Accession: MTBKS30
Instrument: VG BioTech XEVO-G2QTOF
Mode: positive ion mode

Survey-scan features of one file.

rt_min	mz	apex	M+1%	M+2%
2.76	727.202	5.4e2	-	-
2.76	726.226	1.3e3	-	-
2.76	693.189	8.1e2	-	-
2.76	1090.235	7.8e2	-	-
2.76	619.250	7.3e2	-	-
2.76	737.157	6.3e2	-	-
2.76	661.180	5.1e2	-	-
2.76	1417.354	9.5e2	-	-
2.76	1419.396	6.2e2	-	-
2.76	806.105	5.7e2	-	-
2.76	442.165	1.3e3	-	-
2.76	1416.362	6.2e2	-	-
2.76	807.169	5.8e2	-	-
2.76	328.138	5.5e2	-	-
2.76	251.135	5.3e2	-	-
2.76	1116.200	1.3e3	64	-
2.76	1090.250	1.0e3	43	-
2.76	1470.299	1.0e3	-	-
2.76	1468.285	5.2e2	-	-
2.77	747.151	1.3e3	32	-
2.77	1116.704	6.2e2	135	-
2.77	1117.191	6.1e2	-	-
2.77	806.121	5.8e2	-	-
2.77	158.118	1.6e3	-	-
2.77	1418.376	1.1e3	36	-
2.77	726.207	9.2e2	-	-
2.77	559.105	6.1e2	-	-
2.77	298.195	7.7e2	-	-
2.77	296.186	1.4e3	-	-
2.77	660.168	1.0e3	-	-
2.77	487.125	8.2e2	-	-
2.78	205.123	7.6e2	-	-
2.78	243.171	5.4e2	-	-
2.78	320.171	1.7e3	-	-
2.78	251.139	6.7e2	-	-
2.78	175.061	5.3e2	-	-
2.78	716.096	5.2e2	-	-
2.78	518.147	1.5e3	-	-
2.78	213.076	1.2e3	14	-
2.78	463.124	1.7e3	27	-
2.78	447.108	1.0e3	-	-
2.78	727.218	8.5e2	-	-
2.79	660.179	7.7e2	-	-
2.79	726.240	5.8e2	43	-
2.79	1470.291	7.4e2	-	-
2.79	315.124	7.2e2	-	-
2.79	518.137	1.6e3	-	-
2.79	726.219	1.0e3	-	-
2.79	327.122	1.0e3	-	-
2.79	660.168	8.5e2	45	-
2.79	913.283	5.2e2	50	-
2.79	513.107	7.3e2	-	-
2.79	1417.357	6.4e2	-	-
2.80	181.049	9.5e2	-	-
2.80	693.204	5.5e2	-	-
2.80	167.070	7.0e2	-	-
2.80	325.091	6.8e2	-	-
2.80	315.129	6.4e2	34	-
2.80	345.133	1.8e3	-	-
2.80	537.162	7.0e2	-	-
2.80	706.178	6.6e2	-	-
2.80	251.143	5.4e2	-	-
2.81	660.178	6.9e2	-	-
2.81	723.167	5.1e2	-	-
2.81	325.096	6.8e2	-	-
2.81	414.145	5.2e2	-	-
2.81	315.118	7.5e2	25	-
2.81	566.236	5.4e2	35	-
2.82	307.083	5.9e2	35	-
2.82	706.165	7.1e2	-	-
2.82	566.249	5.6e2	-	-
2.82	121.065	5.3e2	-	-
2.82	281.100	1.7e3	-	-
2.83	1417.404	5.9e2	-	-
2.83	711.224	6.4e2	-	-
2.83	1418.378	8.1e2	-	-
2.83	325.092	6.3e2	-	-
2.83	803.126	6.8e2	-	-
2.83	726.231	6.0e2	-	-
2.83	212.092	9.7e2	-	-
2.83	307.082	7.6e2	-	-
2.83	808.123	7.0e2	-	-
2.83	273.059	1.2e3	-	-
2.83	450.199	7.0e2	-	-
2.83	320.173	5.6e2	-	-
2.84	282.134	6.2e2	-	-
2.84	1416.363	5.9e2	-	-
2.84	353.084	5.6e2	-	-
2.84	327.120	7.8e2	-	-
2.84	341.093	7.1e2	-	-
2.84	454.174	6.0e2	-	-
2.84	273.062	1.1e3	-	-
2.84	318.154	6.9e2	-	-
2.84	735.657	6.8e2	-	-
2.85	337.093	1.2e3	-	-
2.85	251.142	5.4e2	-	-
2.85	341.084	1.2e3	16	-
2.85	405.172	7.6e2	-	-
2.85	660.169	7.8e2	-	-
2.85	736.174	5.1e2	-	-
2.85	535.150	6.5e2	-	-
2.86	341.087	6.3e2	-	-
2.86	735.646	6.9e2	-	-
2.86	737.159	5.4e2	-	-
2.86	665.225	7.0e2	-	-
2.86	469.113	5.6e2	-	-
2.86	1089.241	5.2e2	-	-
2.86	1090.756	5.1e2	66	-
2.86	1415.364	1.7e3	72	-
2.86	693.194	1.2e3	-	-
2.86	205.123	9.5e2	-	-
2.87	735.151	6.4e2	-	-
2.87	736.155	1.2e3	48	-
2.87	1418.350	1.0e3	-	-
2.87	1419.392	9.9e2	-	-
2.87	1413.341	6.6e2	-	-
2.87	513.100	5.3e2	-	-
2.87	448.121	6.9e2	-	-
2.87	518.154	6.0e2	-	-
2.87	341.067	7.0e2	-	-
2.87	726.218	6.3e2	-	-
2.87	356.109	6.0e2	-	-
2.87	296.062	5.6e2	-	-
2.87	1089.739	5.5e2	-	-
2.87	499.123	9.4e2	43	-
2.87	747.152	6.2e2	50	-
2.88	382.059	5.7e2	-	-
2.88	736.672	5.6e2	-	-
2.88	950.324	1.4e3	-	-
2.88	516.122	1.4e3	-	-
2.88	594.248	8.4e2	-	-
2.88	735.654	6.4e2	-	-
2.88	706.168	1.2e3	-	-
2.88	535.141	6.7e2	-	-
2.88	225.113	6.1e2	-	-
2.88	736.658	5.9e2	64	-
2.88	164.040	7.6e2	-	-
2.88	803.130	6.9e2	-	-
2.88	693.192	1.0e3	-	-
2.88	660.176	7.6e2	-	-
2.88	125.060	6.4e2	-	-
2.88	762.110	6.0e2	-	-
2.89	163.075	1.1e3	-	-
2.89	1090.247	6.8e2	-	-
2.89	143.089	6.6e2	-	-
2.89	951.330	6.3e2	-	-
2.89	267.158	5.2e2	-	-
2.89	488.129	5.2e2	-	-
2.89	735.141	5.3e2	-	-
2.89	595.249	5.3e2	-	-
2.89	694.195	5.1e2	-	-
2.90	339.051	5.3e2	-	-
2.90	487.124	1.5e3	-	-
2.90	248.129	9.3e2	-	-
2.90	706.158	7.3e2	-	-
2.90	382.059	5.5e2	-	-
2.90	124.076	1.3e3	-	-
2.90	499.131	1.1e3	-	-
2.90	594.254	1.7e3	-	-
2.90	1418.419	9.9e2	-	-
2.90	273.061	6.9e2	-	-
2.91	706.181	7.3e2	-	-
2.91	736.173	5.7e2	-	-
2.91	295.115	6.0e2	-	-
2.91	693.201	1.2e3	-	-
2.91	402.575	6.5e2	-	-
2.91	629.153	5.6e2	-	-
2.92	248.126	7.0e2	-	-
2.92	280.118	1.5e3	-	-
2.92	189.090	6.8e2	-	-
2.92	803.125	5.9e2	-	-
2.92	693.189	9.0e2	-	-
2.92	723.177	5.9e2	-	-
2.92	666.224	5.5e2	-	-
2.92	706.169	8.0e2	-	-
2.93	466.108	8.8e2	-	-
2.93	1415.380	5.6e2	-	-
2.93	595.257	5.4e2	-	-
2.93	773.212	1.3e3	-	-
2.93	629.176	8.0e2	-	-
2.93	193.071	1.3e3	-	-
2.93	708.166	6.2e2	-	-
2.94	666.234	5.4e2	-	-
2.94	234.132	5.7e2	-	-
2.94	531.142	7.5e2	-	-
2.95	305.066	1.5e3	19	-
2.95	684.223	6.1e2	31	-
2.95	666.217	9.5e2	38	-
2.95	208.104	8.2e2	-	-
2.95	151.075	5.9e2	-	-
2.95	189.091	1.8e3	-	-
2.95	147.080	1.5e3	-	-
2.95	466.104	9.7e2	-	-
2.95	413.172	9.2e2	25	-
2.95	693.203	8.4e2	-	-
2.95	337.093	7.2e2	-	-
2.95	467.118	9.4e2	-	-
2.96	684.233	7.3e2	-	-
2.96	706.162	5.8e2	-	-
2.96	774.206	5.1e2	28	-
